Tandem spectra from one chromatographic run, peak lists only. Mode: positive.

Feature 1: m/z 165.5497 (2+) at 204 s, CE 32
120.0810[100]
131.0495[4]

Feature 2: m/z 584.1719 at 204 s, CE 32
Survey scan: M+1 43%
210.0502[100]
397.1138[6]
584.1707[5]

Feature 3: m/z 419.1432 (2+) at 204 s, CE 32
70.0650[47]
84.0441[29]
110.0706[34]
195.0754[23]
216.7386[22]
254.1273[81]
255.1143[24]
282.0970[32]
309.5963[23]
310.0825[74]
388.1474[48]
388.6433[51]
397.1476[100]
397.6528[56]

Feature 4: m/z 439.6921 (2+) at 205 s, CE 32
84.0441[11]
84.0811[6]
110.0716[13]
119.0489[4]
129.1033[5]
130.0502[41]
136.0758[100]
137.0791[7]
147.0765[90]
276.0868[6]
293.1133[21]
310.1395[58]
311.1410[7]
390.7008[9]

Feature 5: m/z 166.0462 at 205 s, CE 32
120.0809[100]
131.0493[3]

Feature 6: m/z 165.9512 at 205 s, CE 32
103.0543[3]
120.0809[100]
131.0489[4]

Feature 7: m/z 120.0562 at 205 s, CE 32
91.0542[9]
93.0698[29]
103.0543[100]

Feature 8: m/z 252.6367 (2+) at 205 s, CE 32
70.0650[13]
84.0442[39]
84.0809[14]
86.0966[35]
90.0377[7]
120.0809[100]
129.1025[45]
132.1016[12]
136.0755[7]
156.0777[15]
235.1192[13]
237.9082[8]
238.9429[8]
355.1660[8]

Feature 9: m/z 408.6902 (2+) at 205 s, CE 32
72.0808[25]
84.0444[34]
84.0807[40]
110.0585[14]
128.0693[13]
129.1023[100]
240.1350[25]
262.1404[20]
328.1144[23]
373.1722[17]
399.1825[13]
400.1986[14]
408.6942[73]
427.1773[13]

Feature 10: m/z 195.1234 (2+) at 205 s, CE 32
84.0445[27]
84.0807[24]
84.9599[34]
86.0963[52]
89.9398[20]
105.9349[64]
117.9347[17]
123.9454[21]
125.0709[13]
129.1023[73]
149.9610[100]
163.9769[13]
167.9722[31]
240.1341[15]

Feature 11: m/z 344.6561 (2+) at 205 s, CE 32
70.0651[15]
84.0807[19]
110.0714[72]
136.0758[100]
165.0555[24]
167.0918[17]
182.0808[35]
195.0880[22]
218.1285[23]
232.1243[14]
283.6231[15]
314.1458[22]
322.6616[96]
323.1658[32]

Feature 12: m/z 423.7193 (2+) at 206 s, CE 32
70.0653[13]
84.0445[26]
86.0963[12]
102.0548[13]
110.0710[11]
129.1025[8]
159.0768[10]
294.6774[7]
358.1723[33]
358.6708[9]
367.1799[20]
414.7134[75]
415.2125[32]
423.7197[100]

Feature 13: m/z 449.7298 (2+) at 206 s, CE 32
70.0653[28]
84.0441[10]
84.0806[15]
110.0715[38]
120.0810[20]
129.1028[26]
130.0508[10]
147.0775[9]
235.1171[9]
327.6700[100]
328.1731[24]
376.1943[16]
449.7286[38]
517.2657[14]

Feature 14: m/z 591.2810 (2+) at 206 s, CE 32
84.0446[7]
84.0805[11]
105.0670[12]
107.3601[7]
110.0721[23]
129.1031[12]
152.0571[19]
181.0647[9]
195.0827[8]
215.7759[8]
302.8005[8]
500.4798[7]
525.9048[8]
591.2769[100]

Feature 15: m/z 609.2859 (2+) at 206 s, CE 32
84.0445[7]
84.0812[18]
102.0554[13]
129.1023[42]
130.0503[9]
147.0770[11]
186.1265[7]
234.1091[8]
548.2579[7]
600.2859[5]
600.7615[5]
609.2865[100]
619.3073[6]
935.3787[4]

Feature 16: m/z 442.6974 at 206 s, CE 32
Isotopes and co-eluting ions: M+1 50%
70.0646[48]
84.0444[67]
84.0806[88]
86.0958[39]
110.0708[100]
129.1028[67]

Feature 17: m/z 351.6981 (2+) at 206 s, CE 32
70.0651[9]
84.0444[21]
86.0963[8]
102.0550[11]
222.6565[9]
286.1509[11]
286.6455[8]
287.1795[11]
295.1561[41]
295.6568[11]
313.1703[8]
342.6924[10]
343.1864[10]
351.6981[100]

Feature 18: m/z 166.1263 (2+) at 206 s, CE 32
120.0809[100]
131.0491[3]

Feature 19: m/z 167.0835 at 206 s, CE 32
120.0808[15]
121.0843[100]
132.0525[4]

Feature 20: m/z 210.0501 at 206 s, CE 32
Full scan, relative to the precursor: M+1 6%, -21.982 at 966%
55.9344[2]
64.0428[2]
105.9343[5]
123.0448[2]
149.9613[5]
151.0390[7]
164.1055[4]
178.9683[2]
183.9121[7]
192.1009[7]
195.9110[3]
196.9208[3]
197.9287[3]
210.0497[100]

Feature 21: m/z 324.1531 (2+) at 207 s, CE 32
70.0653[17]
72.0809[24]
84.0442[17]
88.0391[19]
102.0551[14]
112.0866[13]
127.0866[18]
142.0862[17]
148.0607[12]
187.1079[100]
215.1023[11]
259.0921[10]
433.2040[75]
434.2021[12]

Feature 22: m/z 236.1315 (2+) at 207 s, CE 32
70.0653[28]
74.0603[44]
84.0444[79]
110.0712[42]
188.9707[29]
204.9655[33]
206.9802[36]
218.9788[27]
221.9788[33]
222.0452[24]
222.9757[56]
223.0630[57]
236.1313[100]
251.1492[31]

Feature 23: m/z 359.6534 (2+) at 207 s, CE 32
58.0748[62]
70.0658[60]
84.0447[96]
86.0967[89]
95.1127[59]
110.0719[70]
136.0778[62]
140.0340[81]
175.1187[93]
197.0936[66]
285.6125[69]
302.6510[100]
304.1638[99]
350.1931[78]

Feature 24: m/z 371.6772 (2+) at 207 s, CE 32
70.0654[12]
84.0443[27]
84.0808[30]
86.0960[20]
88.0394[20]
110.0713[100]
129.1023[71]
136.0753[43]
182.0798[14]
240.1332[13]
265.1179[11]
267.6432[14]
319.1416[18]
371.6790[38]

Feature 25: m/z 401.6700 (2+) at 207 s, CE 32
70.0652[68]
84.0443[67]
84.0807[90]
86.0959[29]
87.0554[30]
101.0702[33]
102.0549[38]
110.0713[80]
116.0695[33]
120.0807[56]
129.1028[100]
146.0963[29]
392.6995[83]
393.1952[37]

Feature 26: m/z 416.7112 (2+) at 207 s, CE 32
70.0654[57]
84.0445[100]
84.0807[35]
86.0969[79]
88.0396[43]
90.9993[27]
110.0718[79]
112.0874[41]
129.1028[59]
398.7320[37]
407.7093[61]
408.2081[44]
416.7144[73]

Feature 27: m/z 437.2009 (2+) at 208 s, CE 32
70.0652[79]
84.0445[87]
84.0809[32]
86.0964[75]
88.0392[20]
101.0712[27]
110.0713[100]
129.1022[20]
136.0755[80]
165.0529[22]
182.0806[27]
399.8543[71]
550.7590[21]
599.2729[41]

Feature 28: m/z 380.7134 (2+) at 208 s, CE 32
72.0809[40]
84.0808[18]
86.0964[100]
129.1023[78]
185.1649[94]
186.1238[19]
186.1676[7]
213.1601[27]
234.1079[8]
297.1554[7]
402.1990[8]
419.2246[13]
530.2594[11]
548.2673[29]

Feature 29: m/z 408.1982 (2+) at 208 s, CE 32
84.0444[40]
84.0808[35]
102.0549[35]
129.1023[100]
130.0500[17]
140.0711[24]
147.0761[16]
185.0913[16]
240.1347[29]
262.1387[17]
327.1292[14]
363.1675[19]
373.1734[16]
408.1971[24]

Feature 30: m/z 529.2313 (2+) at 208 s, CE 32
84.0442[47]
84.0806[30]
101.0710[37]
110.0713[49]
129.1022[100]
186.1235[29]
227.0653[39]
244.0940[24]
261.1560[31]
355.1219[43]
445.2404[52]
520.7189[23]
532.2723[38]
703.3312[18]

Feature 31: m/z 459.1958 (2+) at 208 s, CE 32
72.0810[33]
84.0443[46]
84.0803[55]
102.0546[48]
110.0710[56]
129.1026[100]
185.0913[51]
187.1437[28]
213.0861[34]
229.0827[64]
257.0729[25]
262.1407[41]
355.1584[22]
661.3063[38]

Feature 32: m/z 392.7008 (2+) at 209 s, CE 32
70.0652[15]
74.0604[31]
84.0444[18]
86.0963[45]
110.0712[37]
140.0704[12]
149.0247[14]
150.0264[10]
156.0776[10]
203.1033[22]
231.0979[13]
383.6991[13]
392.7002[100]
554.3022[16]

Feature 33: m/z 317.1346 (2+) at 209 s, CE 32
74.0594[29]
84.0441[53]
84.0809[45]
86.0964[65]
110.0711[72]
130.0504[52]
130.0856[60]
136.0761[40]
143.1173[43]
147.1136[100]
302.7936[38]

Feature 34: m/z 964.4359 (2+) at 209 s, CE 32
164.1180[49]
209.1396[100]
237.1343[54]
253.0929[17]
334.1512[22]
352.1617[21]
652.2687[24]
846.3549[13]
955.4120[19]
955.9073[28]
956.4028[18]
1024.5153[20]
1276.5596[22]
1277.5717[12]

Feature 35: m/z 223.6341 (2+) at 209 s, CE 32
56.2564[4]
56.2636[4]
191.0012[3]
207.0325[80]
208.0335[16]
209.0114[28]
210.0108[6]
226.0436[100]
227.0217[43]
228.0222[8]

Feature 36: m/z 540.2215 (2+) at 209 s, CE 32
84.0446[6]
84.0811[6]
110.0714[100]
129.1021[6]
138.0668[4]
164.1178[11]
209.1391[24]
237.1334[12]
484.2452[4]
528.5750[5]
534.2667[6]
534.5757[24]
534.9050[16]
691.7966[6]

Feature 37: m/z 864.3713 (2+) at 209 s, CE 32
137.9862[7]
195.8973[6]
261.5977[7]
855.3793[9]
855.8337[7]
864.3751[100]
1291.5974[8]

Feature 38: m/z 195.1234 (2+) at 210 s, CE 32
84.0443[13]
84.9597[34]
86.0962[22]
89.9396[15]
105.9349[59]
107.9506[13]
117.9348[13]
123.9454[13]
125.0712[17]
129.1024[34]
131.9506[10]
149.9612[100]
163.9763[13]
167.9716[25]

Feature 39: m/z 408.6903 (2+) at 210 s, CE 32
74.0602[23]
84.0445[63]
84.0809[34]
102.0551[87]
129.1025[100]
130.0498[50]
140.0706[65]
147.0767[39]
185.0925[42]
195.0780[22]
213.0869[25]
240.1361[23]
346.2079[32]
475.2497[24]

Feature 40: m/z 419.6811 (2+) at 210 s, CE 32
84.0444[8]
84.0808[14]
102.0547[14]
129.1023[43]
130.0499[6]
147.0752[6]
240.1380[8]
241.0814[4]
342.1313[4]
346.2095[5]
411.1662[4]
419.6810[100]
670.2961[4]
816.3782[9]

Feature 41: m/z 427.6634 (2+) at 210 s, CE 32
84.0445[23]
84.0807[9]
88.0388[13]
110.0719[15]
136.0752[15]
159.0765[11]
296.0985[9]
363.6327[6]
396.6434[6]
397.1384[6]
405.1484[6]
405.6507[10]
419.1525[25]
427.6635[100]

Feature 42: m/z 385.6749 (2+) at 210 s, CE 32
70.0652[100]
72.0808[11]
102.0552[11]
112.0868[22]
113.0708[26]
115.0867[16]
116.0707[85]
158.0924[83]
175.1188[49]
183.1127[50]
196.0604[9]
355.6394[13]
368.1885[9]
501.2408[15]

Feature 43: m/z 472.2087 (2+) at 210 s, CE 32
84.0446[22]
84.0811[19]
86.0964[17]
102.0563[13]
110.0716[100]
209.1395[14]
405.6867[27]
463.1979[16]
472.2066[45]
619.2210[13]
620.2172[13]
900.9653[15]

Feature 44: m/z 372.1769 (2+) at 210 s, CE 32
60.0452[33]
70.0660[30]
72.0808[23]
84.0446[65]
84.0812[62]
87.1509[22]
102.0561[50]
106.0501[45]
110.0710[100]
129.1012[87]
170.0611[24]
215.7288[23]
362.6227[28]
363.1176[25]

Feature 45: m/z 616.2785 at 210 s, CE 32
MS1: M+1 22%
188.0543[100]
291.7531[5]
320.0965[88]
502.4959[7]

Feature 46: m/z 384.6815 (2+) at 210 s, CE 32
70.0653[58]
72.0808[16]
84.0447[10]
112.0871[22]
113.0711[14]
115.0867[18]
116.0707[67]
158.0925[100]
175.1190[69]
183.1131[79]
211.1084[9]
297.1907[9]
368.1942[15]
501.2443[7]

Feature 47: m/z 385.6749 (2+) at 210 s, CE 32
70.0653[62]
72.0809[17]
84.0444[8]
112.0872[21]
113.0710[17]
115.0867[17]
116.0707[68]
158.0927[100]
175.1193[62]
183.1131[69]
211.1083[7]
297.1927[9]
355.6411[7]
368.1923[12]

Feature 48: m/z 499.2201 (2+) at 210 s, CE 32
84.0446[12]
86.0965[48]
88.0394[35]
110.0715[44]
155.1180[22]
156.0769[38]
183.1129[26]
200.1395[100]
228.1344[19]
244.0927[15]
267.1089[11]
442.1985[11]
527.2205[13]
770.3067[40]

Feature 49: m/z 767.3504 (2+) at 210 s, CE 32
110.0709[17]
129.1008[24]
323.8453[15]
481.7964[17]
767.3470[100]
768.8563[18]
809.5562[18]
1126.3813[18]

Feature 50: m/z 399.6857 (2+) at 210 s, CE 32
70.0653[46]
84.0446[73]
84.0815[42]
86.0966[33]
101.0724[26]
110.0717[75]
129.1028[100]
130.0511[44]
140.0714[68]
167.0811[25]
185.0926[40]
293.6479[30]
355.1662[24]
399.6891[60]

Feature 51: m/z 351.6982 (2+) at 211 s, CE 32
70.0649[10]
84.0445[23]
86.0965[11]
102.0553[15]
222.6553[11]
286.1490[12]
286.6467[10]
287.1793[10]
295.1567[41]
295.6580[11]
313.1684[10]
342.6925[13]
343.1874[10]
351.6979[100]

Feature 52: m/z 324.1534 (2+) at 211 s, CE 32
70.0291[23]
70.0654[16]
72.0809[41]
84.0446[17]
88.0394[11]
102.0553[14]
112.0875[12]
148.0618[11]
187.1079[100]
196.1131[15]
215.1033[11]
433.2033[77]
434.2105[14]
532.2665[13]

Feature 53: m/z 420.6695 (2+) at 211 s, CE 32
79.7360[26]
84.0443[62]
84.0811[65]
90.0358[27]
102.0546[45]
110.0711[89]
129.1028[100]
129.6603[28]
156.0769[49]
172.0940[28]
362.6696[39]
387.7651[30]
459.0635[35]
643.8580[34]

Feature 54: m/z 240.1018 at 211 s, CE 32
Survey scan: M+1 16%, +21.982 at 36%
60.0212[1]
60.0290[1]
196.1106[1]
240.1020[100]

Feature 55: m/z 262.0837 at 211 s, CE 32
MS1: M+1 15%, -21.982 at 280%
218.0941[100]
262.0836[17]

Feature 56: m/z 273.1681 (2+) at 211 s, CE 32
72.0810[28]
84.0810[24]
86.0964[100]
129.1024[25]
130.0862[15]
147.1139[19]
185.1650[46]
202.9128[10]
204.1341[39]
213.1609[8]
258.9001[19]
315.1660[38]
333.1767[21]
432.2433[20]

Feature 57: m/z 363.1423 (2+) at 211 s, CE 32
72.0806[12]
84.0445[31]
84.0813[20]
102.0547[12]
110.0711[8]
129.1019[30]
240.1348[9]
331.6292[8]
332.1209[27]
340.6309[23]
345.6231[8]
354.6281[67]
355.1334[14]
363.1421[100]

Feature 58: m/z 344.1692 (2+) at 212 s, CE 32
60.0447[22]
72.0812[22]
84.0441[77]
101.0707[19]
102.0556[29]
129.1028[43]
130.0501[100]
147.0759[65]
201.1242[45]
202.1279[47]
217.0822[21]
335.6235[22]
355.1624[23]
454.2315[23]

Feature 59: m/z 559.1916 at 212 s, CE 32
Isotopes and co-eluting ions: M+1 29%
218.0941[100]
262.0838[79]

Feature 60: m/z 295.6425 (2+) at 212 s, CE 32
70.0651[56]
72.0810[50]
86.0963[54]
88.0396[31]
102.0547[24]
110.0720[44]
127.0876[26]
156.0761[25]
187.1085[100]
211.1147[37]
236.8773[27]
264.1806[23]
376.1828[67]
504.3435[26]

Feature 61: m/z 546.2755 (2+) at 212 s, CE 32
86.0965[3]
102.0549[5]
110.0716[3]
129.0668[4]
129.1025[4]
133.0609[3]
147.0766[7]
175.0719[3]
279.6764[3]
489.2558[9]
501.7704[4]
537.7626[33]
538.2666[13]
546.2758[100]

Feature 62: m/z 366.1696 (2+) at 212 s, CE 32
84.0444[100]
86.0964[25]
87.0554[29]
88.0392[48]
101.0707[20]
102.0553[33]
130.0501[69]
147.0766[42]
183.1132[15]
200.1395[46]
211.1080[14]
226.0817[14]
228.1354[40]
243.1092[16]

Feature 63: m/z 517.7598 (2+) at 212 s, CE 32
84.0445[30]
84.0810[21]
101.0710[15]
102.0549[11]
129.0666[20]
129.1022[13]
130.0500[57]
147.0766[100]
218.1144[13]
240.0920[12]
362.1688[8]
490.2617[14]
777.4175[9]
888.4340[13]

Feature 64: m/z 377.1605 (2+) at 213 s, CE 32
84.0448[24]
86.0967[58]
87.0553[34]
88.0395[100]
155.1193[20]
183.1123[24]
200.1396[86]
211.1082[19]
228.1341[14]
308.1323[21]
360.1325[30]
398.1255[16]
526.1851[66]
649.2483[25]

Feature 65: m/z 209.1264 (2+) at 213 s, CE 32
70.0653[28]
84.0443[53]
86.0965[100]
112.0865[41]
120.5768[24]
132.1015[13]
176.9848[31]
181.0978[13]
209.1290[59]
227.0218[27]
229.0020[22]
240.1441[38]
268.1410[62]
288.2040[35]

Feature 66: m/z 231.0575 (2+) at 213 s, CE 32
57.0337[48]
73.0285[44]
75.0440[98]
85.0284[47]
110.9758[47]
112.9916[41]
113.0346[100]
150.9826[34]
168.9920[63]
187.0029[90]
223.0039[39]
225.0181[33]
241.0133[46]
243.0293[33]

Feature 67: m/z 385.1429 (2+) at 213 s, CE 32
84.0445[39]
116.0703[37]
158.0926[55]
175.1195[42]
183.1127[46]
240.5969[63]
252.9893[30]
267.6029[36]
276.1154[85]
312.1089[100]
321.1132[26]
362.6314[24]
376.6334[27]
385.1459[58]

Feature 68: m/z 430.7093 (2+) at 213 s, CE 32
84.0444[97]
84.0809[70]
86.0967[18]
88.0391[24]
101.0712[31]
102.0552[26]
129.1023[65]
130.0500[90]
147.0766[100]
185.0569[14]
201.1213[19]
262.1028[29]
349.1630[15]
471.2467[16]

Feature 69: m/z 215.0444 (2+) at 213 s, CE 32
70.0652[5]
72.0809[35]
112.9911[4]
113.0346[5]
116.0707[100]
187.0023[3]

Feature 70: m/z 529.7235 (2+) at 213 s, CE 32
84.0445[50]
84.0808[36]
101.0711[44]
110.0715[100]
129.1023[90]
186.1232[32]
227.0662[38]
244.0915[27]
261.1546[31]
301.1285[39]
355.1227[49]
445.2404[99]
642.7990[23]
704.3191[31]

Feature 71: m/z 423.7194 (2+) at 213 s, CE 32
70.0289[29]
84.0445[79]
88.0394[63]
110.0714[89]
124.0394[28]
136.0755[75]
159.0765[81]
182.0814[30]
358.1738[32]
414.7141[77]
415.2147[34]
423.7195[100]
497.2167[28]
502.8912[36]

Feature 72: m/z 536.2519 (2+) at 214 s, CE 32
84.0807[6]
110.0714[46]
253.0930[11]
357.6697[7]
421.7170[24]
422.2193[9]
462.2432[8]
472.2050[7]
527.2488[10]
527.7412[17]
528.2405[6]
536.2529[100]
590.3420[10]
705.3680[9]

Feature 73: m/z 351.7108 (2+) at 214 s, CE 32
72.0809[42]
84.0808[19]
86.0965[100]
110.0720[8]
129.1023[85]
185.1648[93]
186.1248[22]
186.1688[9]
213.1599[27]
234.1098[8]
257.1614[14]
344.1927[15]
490.2639[53]
491.2682[12]

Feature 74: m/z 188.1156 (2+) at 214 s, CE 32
69.0701[8]
70.0288[100]
74.0237[24]
84.0808[79]
86.0965[50]
87.0997[6]
117.0742[8]
129.1025[72]
143.1256[6]
147.1130[21]
173.9933[10]
226.1192[6]
243.1715[17]
260.1967[47]

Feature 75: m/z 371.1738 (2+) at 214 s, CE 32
60.0444[52]
84.0808[95]
86.0967[39]
106.0498[100]
110.0714[90]
120.0814[90]
129.1030[47]
130.0656[79]
215.5621[38]
344.1300[53]
349.8084[68]
350.1406[84]
364.4818[79]
364.8159[62]

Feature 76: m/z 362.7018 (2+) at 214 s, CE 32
72.0810[34]
84.0444[14]
84.0809[33]
86.0966[100]
88.0393[35]
110.0713[47]
129.1031[31]
185.1642[77]
187.1448[51]
201.1240[40]
279.1446[18]
362.7012[68]
512.2410[53]
513.2393[18]

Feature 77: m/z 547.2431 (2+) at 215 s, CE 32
84.0809[10]
110.0713[21]
119.0818[6]
129.1026[15]
230.1136[7]
252.0596[6]
483.1935[19]
483.6969[7]
538.2399[5]
538.7397[5]
547.2390[100]
668.2585[5]
705.7819[6]
706.2944[4]

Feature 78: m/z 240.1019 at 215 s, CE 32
60.0220[1]
181.9160[2]
196.1122[2]
226.0478[5]
227.0246[2]
229.0021[2]
240.1036[100]

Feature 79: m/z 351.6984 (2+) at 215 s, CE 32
70.0654[13]
72.0810[25]
84.0447[24]
84.0808[14]
86.0965[75]
110.0713[30]
129.1023[55]
185.1652[60]
186.1236[17]
213.1597[14]
295.1569[46]
334.1506[19]
351.6979[100]
490.2660[34]

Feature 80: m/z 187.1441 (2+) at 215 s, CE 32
69.0700[13]
74.0601[21]
84.0446[14]
84.0810[15]
86.0965[100]
101.0710[72]
116.0706[58]
129.1022[18]
130.0867[19]
142.1227[58]
143.1177[21]
147.1129[31]
172.9928[29]
187.1439[65]

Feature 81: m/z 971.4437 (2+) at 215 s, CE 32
164.1181[6]
209.1397[13]
237.1345[7]
253.0929[2]
334.1512[3]
352.1613[3]
652.2686[4]
853.3802[3]
962.4392[3]
962.9344[5]
971.4426[100]
1038.5327[4]
1290.6124[5]
1705.7362[2]

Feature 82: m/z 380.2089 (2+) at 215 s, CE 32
70.0652[8]
84.0445[8]
86.0960[5]
102.0554[9]
110.0711[7]
112.0867[4]
141.0661[8]
159.0772[10]
222.6572[6]
230.6368[6]
287.1778[11]
323.6666[38]
324.1668[9]
380.2099[100]

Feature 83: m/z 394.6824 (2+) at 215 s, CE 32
60.0447[100]
74.0601[18]
84.0447[29]
102.0550[58]
110.0721[26]
129.0660[31]
147.0767[60]
175.0713[24]
385.6836[14]
494.7471[37]
503.2622[70]
503.7671[24]
538.2684[15]
546.7768[32]

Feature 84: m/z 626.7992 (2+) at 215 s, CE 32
112.0866[2]
136.0758[13]
175.1196[2]
304.1621[3]
432.2185[3]
553.7633[3]
554.2659[2]
562.7709[10]
563.2726[4]
617.7964[2]
618.2900[6]
618.7837[3]
626.8002[100]
821.3882[2]

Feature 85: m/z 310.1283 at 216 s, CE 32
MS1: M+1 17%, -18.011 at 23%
91.0542[16]
120.0808[46]
130.0498[12]
136.0760[23]
147.0759[15]
166.0869[17]
174.0911[19]
213.1241[16]
220.0967[21]
232.0970[13]
246.1121[27]
264.1230[71]
292.1180[46]
310.1260[100]

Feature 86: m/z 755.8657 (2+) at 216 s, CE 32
110.0713[5]
129.1022[8]
157.0974[2]
216.0976[3]
261.1559[4]
295.1401[2]
332.1947[3]
682.8116[2]
691.8171[2]
746.8673[5]
747.3521[7]
747.8295[2]
755.8688[100]
812.4315[2]

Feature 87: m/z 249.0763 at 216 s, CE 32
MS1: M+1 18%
84.9596[4]
174.8996[4]
203.1197[3]
234.9515[13]
249.0758[100]

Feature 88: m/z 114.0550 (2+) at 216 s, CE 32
55.0182[16]
68.0497[87]
69.0340[16]
69.0703[43]
71.0324[14]
72.0448[21]
79.0543[36]
82.0289[93]
86.0604[59]
86.0718[100]
87.0446[28]
96.0446[20]
96.0813[38]
97.0286[15]

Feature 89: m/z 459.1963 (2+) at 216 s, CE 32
70.0651[39]
72.0807[37]
74.0601[25]
84.0444[52]
84.0809[55]
101.0712[26]
102.0551[48]
110.0716[25]
129.1023[100]
185.0922[66]
229.0829[66]
262.1387[38]
450.7313[78]
661.3145[38]

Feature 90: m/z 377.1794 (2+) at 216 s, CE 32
70.0652[100]
84.0445[43]
84.0809[22]
86.0965[19]
101.0710[27]
102.0551[10]
110.0716[45]
129.1023[24]
142.1233[10]
187.1441[94]
195.0873[14]
215.1393[11]
431.1920[12]
431.5272[10]

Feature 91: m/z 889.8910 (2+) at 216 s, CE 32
129.1020[10]
142.1111[8]
187.1454[9]
782.8074[7]
852.3583[7]
858.3783[14]
858.8500[12]
859.3651[6]
867.3692[33]
867.8715[34]
868.3711[19]
880.9007[15]
881.3630[11]
889.8917[100]

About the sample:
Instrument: Thermo Q Exactive HF-X Orbitrap
Sample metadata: run type: pooled QC; material: Seminal plasma; chromatography: Reversed phase; Acquity UPLC HSS T3 C18 (100 x 2.1mm, 1.8um)
Project: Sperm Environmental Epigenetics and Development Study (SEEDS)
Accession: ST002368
